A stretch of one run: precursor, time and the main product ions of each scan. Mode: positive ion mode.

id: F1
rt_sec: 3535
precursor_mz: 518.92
moz: [221.1438,281.0453,297.1023,298.2234,298.8975,341.0883,415.0380,503.0735]
I: [0.026,1.000,0.011,0.013,0.119,0.021,0.053,0.498]

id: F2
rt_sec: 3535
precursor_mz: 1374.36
moz: [904.2274,986.6989,1057.4109,1175.0988,1223.2067,1275.5815,1282.2693,1303.1628,1314.3831,1316.4568,1323.5645,1324.3735,1326.4712,1328.9432,1338.7382,1341.8789,1344.2041,1348.4401,1349.1595,1352.6145,1353.7744,1354.8618]
I: [0.128,0.237,0.328,0.128,0.145,0.205,0.278,0.314,0.312,0.180,0.188,0.307,0.215,0.508,0.576,0.292,0.159,1.000,0.176,0.166,0.153,0.156]

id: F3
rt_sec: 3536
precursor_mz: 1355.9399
moz: [825.1541,1024.2833,1129.9752,1148.9235,1157.7401,1179.9585,1220.6265,1271.5295,1277.9198,1284.0959,1286.9912,1302.3187,1309.6117,1313.4445,1317.8215,1319.2372,1323.9412,1324.8611,1331.1334,1332.8857,1335.0646,1336.1655]
I: [0.341,0.245,0.279,0.340,0.298,0.609,0.301,0.738,0.269,0.305,0.311,0.234,0.413,0.536,0.272,0.313,0.462,0.388,1.000,0.520,0.331,0.406]

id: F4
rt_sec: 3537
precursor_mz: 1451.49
moz: [1152.9554,1153.9778,1277.6106,1332.2366,1356.7214,1394.8256,1396.9701,1398.6862,1402.9861,1404.2037,1406.5709,1414.5209,1415.4154,1417.2528,1420.6880,1421.7722,1424.2985,1426.4404,1428.0474,1429.3452,1432.3644,1433.7140]
I: [0.200,0.121,0.215,0.133,0.110,0.111,0.126,0.109,0.345,0.232,1.000,0.245,0.106,0.104,0.152,0.145,0.300,0.427,0.148,0.252,0.348,0.107]

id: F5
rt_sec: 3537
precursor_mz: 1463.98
moz: [899.0684,1088.5736,1152.7944,1163.0439,1209.1351,1335.4292,1368.9221,1388.8164,1394.5770,1401.8713,1405.5392,1407.3027,1409.4418,1415.8926,1418.1134,1424.6893,1425.4812,1428.3219,1430.1456,1431.2146,1432.4006,1445.4537]
I: [0.244,0.149,0.181,0.136,0.255,0.253,0.362,0.144,0.145,0.807,0.148,1.000,0.243,0.341,0.144,0.259,0.421,0.296,0.494,0.237,0.451,0.164]

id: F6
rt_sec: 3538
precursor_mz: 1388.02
moz: [995.0079,1091.9697,1155.4792,1185.7456,1226.9794,1243.7666,1248.4486,1253.3384,1280.6781,1291.9109,1324.1664,1328.7498,1329.4026,1334.5475,1342.9629,1347.8689,1351.3567,1352.2485,1361.0702,1362.0635,1367.7386,1368.7268]
I: [0.422,0.400,0.364,0.486,0.415,0.473,0.433,0.507,0.421,0.500,0.590,0.401,0.440,0.479,0.611,0.736,0.807,0.426,0.351,0.348,0.368,1.000]

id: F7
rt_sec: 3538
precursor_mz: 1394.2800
moz: [1151.3899,1173.3263,1283.7252,1292.0283,1316.1930,1318.1062,1324.4449,1329.5859,1333.9639,1335.3950,1348.4502,1349.9061,1355.0315,1356.0303,1356.8680,1360.5653,1361.2045,1362.8999,1368.0171,1368.8331,1375.0804,1376.1138]
I: [0.090,0.052,0.047,0.076,0.108,0.061,0.109,0.105,0.070,0.105,0.072,0.098,0.066,0.066,0.101,0.109,0.086,0.191,1.000,0.203,0.141,0.114]

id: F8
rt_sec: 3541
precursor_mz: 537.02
moz: [281.0582,282.0519,283.1153,296.9933,298.2120,298.8468,299.8649,400.0598,400.9415,415.1285,420.9472,468.7627,469.7991,476.9006,478.8899,491.0137,502.9882,503.9832,505.0137,518.9474,519.9466,520.9822]
I: [0.744,0.174,0.026,0.021,0.026,0.092,0.019,0.015,0.044,0.014,0.018,0.079,0.030,0.019,0.031,0.022,0.409,0.241,0.021,1.000,0.436,0.053]

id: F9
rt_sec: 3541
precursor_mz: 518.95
moz: [221.1307,281.0279,297.0070,298.7343,341.1471,415.1255,503.0243]
I: [0.024,1.000,0.011,0.107,0.018,0.036,0.498]

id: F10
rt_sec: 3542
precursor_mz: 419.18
moz: [126.9311,148.9986,166.8794,274.1949,274.8674,282.8216,288.9250,292.9644,300.7979,304.8888,332.8619,334.9218,347.7792,349.7742,350.8477,351.9042,358.0559,358.9301,360.8197,373.0124,375.2762,400.9330]
I: [0.299,0.745,0.045,0.135,0.777,0.193,0.133,0.378,0.048,0.047,0.069,0.123,0.173,0.058,1.000,0.106,0.076,0.175,0.219,0.056,0.045,0.080]

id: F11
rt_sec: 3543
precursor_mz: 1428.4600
moz: [626.9548,714.1105,1116.3755,1286.1948,1290.0613,1291.9607,1316.0940,1330.7581,1333.3430,1334.0779,1337.1196,1347.9980,1349.5913,1365.9354,1389.9965,1390.7037,1393.2203,1399.2295,1399.9702,1402.7251,1408.3461,1412.8973]
I: [0.247,0.429,0.255,0.261,0.237,0.239,0.366,0.240,0.367,0.357,0.279,0.297,0.589,0.258,0.237,0.303,0.549,0.245,0.429,1.000,0.526,0.658]

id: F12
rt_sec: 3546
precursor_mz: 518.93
moz: [221.0279,281.0220,296.9930,298.8307,341.0705,415.0520,503.0247]
I: [0.023,1.000,0.011,0.103,0.024,0.042,0.506]

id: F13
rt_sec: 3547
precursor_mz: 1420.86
moz: [846.1858,866.1582,977.9810,1078.0955,1089.8916,1091.1096,1177.8750,1178.8806,1189.9172,1190.8535,1285.1698,1289.9873,1291.0562,1338.6174,1349.4681,1354.4242,1374.2825,1383.7269,1393.2087,1393.9999,1396.8251,1401.3588]
I: [0.093,0.202,0.481,0.414,0.631,0.117,0.298,0.149,0.906,0.200,0.095,1.000,0.140,0.118,0.147,0.239,0.094,0.103,0.174,0.265,0.102,0.133]

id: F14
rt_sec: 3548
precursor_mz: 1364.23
moz: [1090.6638,1170.1407,1230.4526,1248.7657,1262.3682,1266.3046,1288.2024,1296.0142,1320.1453,1322.7683,1323.9246,1327.7771,1328.7778,1329.7648,1331.8188,1333.6228,1335.6891,1337.8855,1341.4307,1343.0575,1344.0033,1347.5247]
I: [0.448,0.420,0.406,0.681,0.527,0.527,0.355,0.589,0.663,0.548,0.434,0.474,0.439,0.543,0.434,0.388,0.756,0.376,1.000,0.357,0.556,0.742]

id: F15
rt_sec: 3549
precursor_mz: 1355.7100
moz: [817.7305,1160.0959,1196.6528,1206.7756,1238.1066,1251.6060,1266.1273,1272.9116,1276.1523,1286.3809,1294.2064,1298.4124,1307.6206,1320.8206,1321.9373,1326.1099,1330.5427,1334.3722,1335.9128,1336.9158,1337.8572,1338.9307]
I: [0.172,0.186,0.167,0.429,0.328,0.208,0.174,0.179,0.258,0.398,0.398,0.259,0.303,0.273,0.301,0.314,0.345,1.000,0.222,0.230,0.548,0.247]

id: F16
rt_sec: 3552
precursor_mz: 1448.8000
moz: [1112.8962,1219.0537,1223.8958,1278.6410,1312.5343,1356.3447,1360.0356,1369.4338,1380.9568,1381.9817,1387.7004,1390.3582,1397.4083,1408.6986,1412.6896,1416.3813,1420.2675,1423.1111,1425.0533,1428.5383,1431.3674,1434.0449]
I: [0.144,0.266,0.212,0.180,0.203,0.155,0.169,0.297,0.188,0.165,0.174,0.217,0.178,0.337,0.300,0.190,0.357,1.000,0.254,0.205,0.270,0.169]

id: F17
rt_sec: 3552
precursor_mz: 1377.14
moz: [1015.4990,1171.0934,1289.2747,1296.3043,1306.6665,1309.8217,1314.0090,1318.3899,1327.3364,1329.6342,1332.4495,1339.2920,1340.3253,1341.2542,1342.3671,1349.3013,1350.7864,1353.2797,1356.9296,1358.0608,1359.1562,1360.3960]
I: [0.154,0.249,0.251,0.220,0.321,0.290,0.351,0.143,0.165,0.357,0.345,0.513,0.344,0.329,0.242,0.260,0.261,0.271,0.515,1.000,0.516,0.216]

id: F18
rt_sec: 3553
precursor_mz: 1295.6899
moz: [960.8846,1034.6978,1099.5535,1156.2069,1158.3923,1160.2302,1201.7856,1208.9175,1209.9774,1226.2983,1234.5291,1250.9603,1252.0023,1262.5552,1266.7007,1268.1387,1273.5819,1274.3632,1277.7148,1279.6362,1281.0974,1284.8723]
I: [0.453,0.475,0.374,0.442,0.420,0.342,0.989,0.450,0.506,0.371,0.447,1.000,0.354,0.892,0.452,0.352,0.540,0.547,0.715,0.392,0.481,0.631]

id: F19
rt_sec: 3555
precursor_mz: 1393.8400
moz: [827.4027,976.3522,1135.5509,1162.8251,1211.4209,1221.7377,1244.2463,1256.3030,1276.0444,1325.1367,1332.1147,1333.1038,1345.5320,1350.7510,1357.3091,1358.7751,1360.7104,1367.9329,1369.7362,1370.5179,1377.8527,1385.9119]
I: [0.421,0.308,0.371,0.272,0.382,0.271,0.300,0.354,0.343,0.361,0.426,0.367,0.526,0.700,0.318,0.771,1.000,0.395,0.589,0.426,0.329,0.290]

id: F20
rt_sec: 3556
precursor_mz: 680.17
moz: [542.6442,543.8854,544.8434,554.7911,560.7293,562.6935,564.9298,594.8170,610.6756,611.8223,612.7772,618.6762,620.7808,621.8121,622.7863,632.9109,633.8282,642.9523,660.7767,661.6697,662.8291,663.5192]
I: [0.566,0.229,0.493,0.144,0.115,0.286,0.163,0.183,0.636,0.191,0.566,0.195,0.388,0.125,0.354,0.224,0.150,0.135,0.124,0.269,0.418,1.000]

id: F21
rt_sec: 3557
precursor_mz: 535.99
moz: [281.0475,282.1127,296.9851,298.8016,340.9995,398.8528,400.8140,408.9153,415.1182,418.8625,420.9217,450.7833,466.8264,468.0385,468.8416,474.7581,476.9339,478.7866,503.0081,504.0665,518.9029,519.9069]
I: [0.751,0.033,0.020,0.084,0.024,0.050,0.045,0.038,0.020,0.027,0.024,0.017,0.111,0.033,0.076,0.022,0.049,0.038,0.504,0.030,1.000,0.048]

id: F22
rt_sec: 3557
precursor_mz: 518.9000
moz: [221.0736,281.0832,298.8147,341.0688,415.1252,503.0972]
I: [0.018,1.000,0.117,0.029,0.059,0.546]

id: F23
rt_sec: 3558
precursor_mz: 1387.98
moz: [480.4200,752.5966,1001.4282,1040.7676,1107.6338,1190.2048,1211.8480,1223.6188,1231.8038,1252.1204,1254.9016,1284.2474,1296.8154,1314.8718,1320.5994,1325.5251,1326.4375,1342.8790,1350.8420,1352.5813,1354.4360,1355.7041]
I: [0.225,0.164,0.145,0.181,0.215,0.225,0.690,0.248,0.162,0.470,0.181,0.140,0.205,0.162,0.435,0.901,0.179,0.191,0.343,1.000,0.152,0.159]

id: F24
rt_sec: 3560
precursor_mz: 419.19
moz: [127.0833,148.9967,166.9760,274.2560,274.8841,281.7592,282.9102,289.0108,292.9967,300.8514,332.8276,334.8986,347.8392,350.9244,351.8643,357.8858,358.8713,360.8362,373.0963,374.8552,383.0581,401.0743]
I: [0.339,1.000,0.076,0.157,0.888,0.064,0.200,0.128,0.505,0.049,0.045,0.098,0.288,0.739,0.112,0.043,0.206,0.139,0.048,0.048,0.055,0.077]

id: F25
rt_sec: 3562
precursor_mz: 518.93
moz: [221.0909,281.0686,298.7963,340.9336,415.0757,503.1039]
I: [0.032,1.000,0.124,0.022,0.027,0.521]

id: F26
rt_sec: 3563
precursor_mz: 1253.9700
moz: [1024.7117,1116.3578,1124.1006,1127.6407,1148.7203,1155.5472,1162.4980,1184.5559,1185.7266,1213.4608,1216.2305,1217.6093,1220.7751,1222.2263,1224.7329,1226.4149,1232.7009,1235.6062,1236.2405,1237.4214,1243.0935,1244.9265]
I: [0.344,0.620,0.273,0.577,0.443,0.404,0.247,0.396,0.744,0.379,0.466,0.370,1.000,0.428,0.319,0.232,0.510,0.403,0.419,0.420,0.230,0.288]

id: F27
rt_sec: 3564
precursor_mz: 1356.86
moz: [1088.4980,1096.5552,1116.8628,1229.3041,1237.4662,1272.0371,1276.6414,1295.5524,1298.6802,1319.8259,1321.8401,1322.5980,1325.3834,1327.8176,1328.6177,1329.4011,1330.6953,1331.7712,1333.6141,1335.7734,1338.5131,1339.7632]
I: [0.376,0.422,0.468,0.354,0.323,0.375,0.655,0.310,0.353,0.344,0.635,0.437,1.000,0.509,0.368,0.469,0.813,0.511,0.450,0.688,0.519,0.333]

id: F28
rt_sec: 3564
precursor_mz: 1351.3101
moz: [1060.6936,1146.5128,1150.6927,1158.3496,1200.5118,1214.4222,1216.4586,1243.1519,1249.3816,1250.9521,1279.6414,1293.4617,1297.4658,1314.8638,1316.8364,1318.4097,1319.4718,1321.1766,1323.4828,1324.3708,1329.0990,1334.0320]
I: [0.315,0.426,0.374,0.481,0.630,1.000,0.229,0.255,0.417,0.268,0.473,0.369,0.528,0.229,0.398,0.311,0.460,0.441,0.267,0.530,0.320,0.324]

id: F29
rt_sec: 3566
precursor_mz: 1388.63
moz: [782.5750,1229.8376,1246.9503,1250.4197,1285.1987,1293.7378,1305.8293,1330.5176,1339.7596,1342.8795,1353.0156,1357.0275,1357.9343,1360.1782,1361.4194,1362.4293,1363.2139,1364.0342,1367.0176,1369.5402,1370.6399,1371.3906]
I: [0.123,0.311,0.527,0.279,0.117,0.188,0.209,0.115,0.224,0.120,0.238,1.000,0.269,0.160,0.332,0.232,0.323,0.116,0.141,0.162,0.345,0.340]

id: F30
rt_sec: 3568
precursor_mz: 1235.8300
moz: [944.3583,1005.5175,1093.6698,1106.5693,1140.0029,1144.7412,1156.1953,1162.6707,1170.9171,1171.7876,1176.1705,1188.1940,1189.3597,1190.7611,1195.1201,1197.2721,1199.1250,1207.3430,1208.0815,1210.6479,1213.3145,1218.5884]
I: [0.076,0.156,0.215,0.107,0.132,1.000,0.101,0.085,0.098,0.082,0.104,0.199,0.123,0.209,0.104,0.082,0.300,0.072,0.106,0.074,0.100,0.266]

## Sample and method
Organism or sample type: Prochlorococcus marinus
MS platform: LTQ XL
Preparation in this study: Total lipid extract of culture; LTQ XL mass spectrometry, positive ion mode.
Method: LTQ XL, positive mode
Material: culture cells
Extract: total lipid extract
Strain: MIT 9215
Study: Prochlorococcus marinus str. MIT 9215 TLE positive mode
Repository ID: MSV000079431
